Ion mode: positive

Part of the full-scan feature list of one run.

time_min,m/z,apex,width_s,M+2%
11.24,139.988,3.2e1,3,-
11.24,113.015,1.3e1,6,-
11.24,258.886,1.0e1,3,-
11.25,114.973,1.4e1,2,-
11.25,200.996,3.0e0,5,-
11.26,130.006,9.1e0,8,-
11.26,701.374,5.9e0,5,-
11.26,128.954,3.8e1,16,-
11.26,111.981,1.9e1,9,-
11.27,488.254,3.2e1,4,-
11.27,140.993,2.2e1,5,-
11.27,143.963,1.9e1,5,-
11.27,182.977,1.6e1,6,-
11.28,558.166,2.1e1,6,-
11.29,279.235,4.1e0,3,-
11.30,184.988,3.9e1,8,-
11.30,537.306,1.0e1,6,-
11.30,103.956,5.1e0,6,-
11.31,568.229,5.1e0,9,-
11.31,523.296,1.4e1,6,-
11.32,111.522,3.3e1,13,-
11.32,115.966,2.3e1,13,-
11.32,259.202,1.4e1,5,-
11.33,507.277,2.8e1,3,-
11.33,182.186,5.1e0,7,-
11.34,113.016,2.0e1,7,-
11.34,171.989,6.1e0,5,-
11.36,633.214,1.4e1,4,-
11.36,117.964,1.0e1,4,-
11.37,489.261,1.9e1,4,-
11.37,632.193,1.4e1,5,-
11.37,112.519,1.9e1,10,-
11.37,159.968,1.1e1,7,-
11.37,125.982,4.1e0,5,-
11.38,117.958,9.1e0,9,-
11.38,581.267,9.1e0,6,-
11.39,156.990,1.1e1,3,-
11.40,112.514,1.1e1,4,-
11.41,182.985,2.3e1,4,-
11.41,169.978,1.3e1,8,-
11.41,242.889,5.1e0,4,-
11.41,302.976,4.1e0,4,-
11.42,452.237,1.8e1,5,-
11.42,337.260,1.3e1,5,-
11.42,178.992,4.1e0,3,-
11.45,537.304,2.4e1,4,-
11.45,165.987,1.4e1,4,-
11.46,261.220,1.6e1,3,-
11.46,109.521,4.1e0,4,-
11.47,110.520,9.1e0,6,-
11.47,171.998,7.1e0,4,-
11.47,101.072,6.1e0,3,-
11.48,184.987,2.8e1,9,-
11.48,115.971,2.4e1,7,-
11.48,241.885,2.2e1,10,-
11.48,145.960,1.5e1,6,-
11.48,568.241,1.2e1,7,-
11.48,138.974,9.1e0,4,-
11.49,139.991,3.4e1,15,-
11.50,112.967,1.3e1,6,-
11.50,144.986,8.1e0,4,-
11.50,142.997,7.0e0,4,-
11.51,532.350,1.9e1,5,-
11.52,100.013,1.3e1,15,-
11.52,560.177,9.5e0,7,-
11.52,112.102,3.0e0,4,-
11.53,533.371,1.1e1,4,-
11.54,114.975,8.1e0,3,-
11.54,102.132,5.8e0,7,-
11.55,184.985,3.4e1,13,-
11.55,537.302,3.0e1,3,-
11.55,282.902,7.1e0,6,-
11.56,115.966,2.2e1,8,-
11.56,100.016,1.1e1,4,-
11.56,147.966,8.7e0,5,-
11.57,561.210,1.2e1,6,-
11.57,243.887,1.0e1,7,-
11.57,598.315,1.0e1,5,-
11.57,101.967,4.1e0,5,-
11.58,165.985,1.0e1,8,-
11.58,153.989,4.9e0,6,-
11.59,488.244,1.9e1,3,-
11.59,101.508,8.1e0,6,-
11.59,101.011,7.1e0,4,-
11.59,110.528,4.1e0,2,-
11.59,469.232,3.8e1,5,-
11.59,128.953,3.0e1,22,-
11.59,117.964,1.0e1,4,-
11.60,100.958,5.1e0,5,-
11.61,258.890,9.1e0,5,-
11.61,125.965,7.8e0,4,-
11.62,138.975,6.1e0,3,-
11.62,102.030,6.1e0,3,-
11.62,178.990,5.6e0,5,-
11.62,101.967,4.1e0,5,-
11.63,183.973,5.1e0,5,-
11.64,479.306,2.3e1,3,-
11.64,140.995,1.6e1,3,-
11.64,178.999,5.1e0,4,-
11.65,154.997,1.6e1,4,-
11.65,559.174,8.1e0,4,-
11.66,112.965,8.1e0,5,-
11.66,102.504,3.0e0,6,-
11.67,489.260,3.1e1,4,-
11.67,101.072,1.1e1,5,-
11.67,130.008,7.1e0,3,-
11.68,101.007,9.1e0,4,-
11.68,560.176,7.1e0,3,-
11.68,521.625,5.1e0,5,-
11.69,337.277,1.7e1,3,-
11.69,597.290,1.4e1,5,-
11.69,632.202,7.1e0,5,-
11.69,127.973,5.1e0,6,-
11.70,130.971,3.1e1,5,-
11.70,115.965,2.5e1,8,-
11.70,241.888,2.6e1,6,-
11.71,619.281,7.1e0,6,-
11.72,113.017,2.0e1,15,-
11.72,130.016,7.1e0,6,-
11.72,313.896,5.1e0,5,-
11.72,146.977,5.1e0,3,-
11.73,140.995,2.1e1,3,-
11.73,236.940,7.0e0,5,-
11.74,143.961,2.9e1,31,-
11.74,489.267,2.9e1,9,-
11.74,523.281,9.1e0,4,-
11.74,108.964,4.1e0,4,-
11.75,111.518,3.1e1,5,-
11.75,145.956,1.5e1,9,-
11.75,537.303,1.5e1,7,-
11.75,144.984,9.5e0,4,-
11.75,110.519,8.1e0,8,-
11.75,137.961,7.1e0,3,-
11.77,184.984,3.6e1,6,-
11.77,496.338,2.3e1,5,-
11.77,471.240,1.6e1,3,-
11.77,108.958,4.1e0,5,-
11.77,308.887,3.0e0,4,-
11.78,128.955,2.5e1,4,-
11.78,112.521,1.6e1,5,-
11.78,515.314,3.0e0,3,-
11.79,522.285,2.7e1,6,-
11.79,141.002,1.9e1,5,-
11.79,171.986,7.9e0,4,-
11.79,102.128,6.3e0,3,-
11.79,148.962,3.0e0,6,-
11.79,112.090,2.0e0,5,-
11.80,279.235,2.9e1,4,-
11.80,241.886,2.2e1,6,-
11.80,165.991,1.3e1,4,-
11.81,112.964,1.5e1,7,-
11.81,142.997,1.2e1,4,-
11.81,147.962,1.0e1,3,-
11.81,660.502,5.7e0,3,-
11.83,223.993,1.3e1,4,-
11.83,336.264,9.1e0,6,-
11.83,126.966,7.1e0,4,-
11.83,186.005,3.0e0,4,-
11.84,184.989,3.7e1,4,-
11.84,101.504,8.1e0,7,-
11.85,153.959,1.1e1,4,-
11.85,149.952,8.1e0,4,-
11.85,153.128,4.1e0,5,-
11.86,103.964,4.1e0,3,-
11.86,130.969,2.4e1,16,-
11.86,100.012,1.3e1,16,-
11.87,335.261,3.7e1,2,-
11.87,279.232,3.4e1,6,-
11.87,511.385,7.1e0,3,-
11.88,141.959,4.1e1,4,-
11.88,111.520,3.3e1,43,-
11.88,137.966,8.1e0,5,-
11.88,101.507,7.4e0,10,-
11.88,102.129,6.1e0,2,-
11.88,125.983,5.1e0,3,-
11.89,528.403,2.5e1,6,-
11.89,130.009,7.1e0,4,-
11.89,138.969,6.1e0,4,-
11.89,331.277,4.1e0,4,-
11.90,143.964,3.7e1,4,-
11.90,498.404,1.7e1,3,-
11.91,128.953,3.7e1,23,-
11.91,101.012,5.1e0,4,-
11.91,163.996,4.1e0,4,-
11.91,101.973,4.1e0,5,-
11.92,484.387,3.2e1,5,-
11.92,423.330,2.7e1,4,-
11.92,112.515,1.8e1,7,-
11.92,142.994,1.0e1,4,-
11.92,155.974,6.1e0,3,-
11.92,146.977,6.0e0,5,-
11.92,188.975,3.0e0,6,-
11.93,402.294,2.1e1,8,-
11.93,165.990,2.0e1,4,-
11.93,137.959,1.0e1,5,-
11.93,143.037,3.0e0,6,-
11.94,396.333,3.2e1,8,-
11.94,156.992,1.5e1,5,-
11.94,507.275,1.1e1,5,-
11.94,183.955,3.0e0,4,-
